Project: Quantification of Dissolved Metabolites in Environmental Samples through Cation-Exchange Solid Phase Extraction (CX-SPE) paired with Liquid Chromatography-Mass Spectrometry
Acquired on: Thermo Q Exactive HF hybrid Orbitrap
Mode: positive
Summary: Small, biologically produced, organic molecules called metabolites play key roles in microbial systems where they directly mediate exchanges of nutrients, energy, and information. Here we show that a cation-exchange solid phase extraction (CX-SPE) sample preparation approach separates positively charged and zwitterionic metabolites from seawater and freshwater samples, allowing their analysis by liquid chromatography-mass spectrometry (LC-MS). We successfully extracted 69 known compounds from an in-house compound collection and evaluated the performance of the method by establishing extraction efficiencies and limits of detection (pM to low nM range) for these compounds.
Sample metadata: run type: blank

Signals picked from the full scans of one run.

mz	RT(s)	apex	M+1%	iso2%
163.098	136	9.2e4	-	-
127.087	136	8.9e4	-	-
394.189	136	8.7e4	-	-
232.155	136	8.1e4	-	-
328.155	136	7.5e4	-	-
83.050	136	6.0e4	-	-
380.174	137	1.2e5	-	-
358.163	138	4.0e4	-	-
422.185	139	1.1e5	-	-
336.147	139	9.5e4	-	-
168.113	139	4.0e4	-	-
269.132	139	3.8e4	-	-
96.056	139	3.8e4	-	-
89.108	140	8.7e4	-	-
412.390	140	8.2e4	-	-
578.275	140	8.1e4	-	-
111.067	140	7.9e4	-	-
198.124	140	7.5e4	-	-
157.170	140	6.5e4	-	-
505.222	140	5.1e4	-	-
506.206	140	4.8e4	-	-
245.113	140	4.0e4	-	-
143.118	140	3.9e4	-	-
410.184	140	3.3e4	-	-
385.197	140	2.9e4	-	-
253.128	141	1.5e5	-	-
270.155	141	8.4e4	-	-
288.145	141	3.3e4	-	-
158.081	141	3.0e4	-	-
233.186	142	7.4e4	-	-
438.180	142	4.5e4	-	-
126.077	142	3.3e4	-	-
120.066	142	3.0e4	-	-
246.182	143	1.1e5	-	-
316.064	143	1.1e5	-	-
656.254	143	9.5e4	-	-
615.263	143	6.7e4	-	-
461.140	143	6.5e4	-	-
120.056	143	3.9e4	-	-
251.055	143	3.7e4	-	-
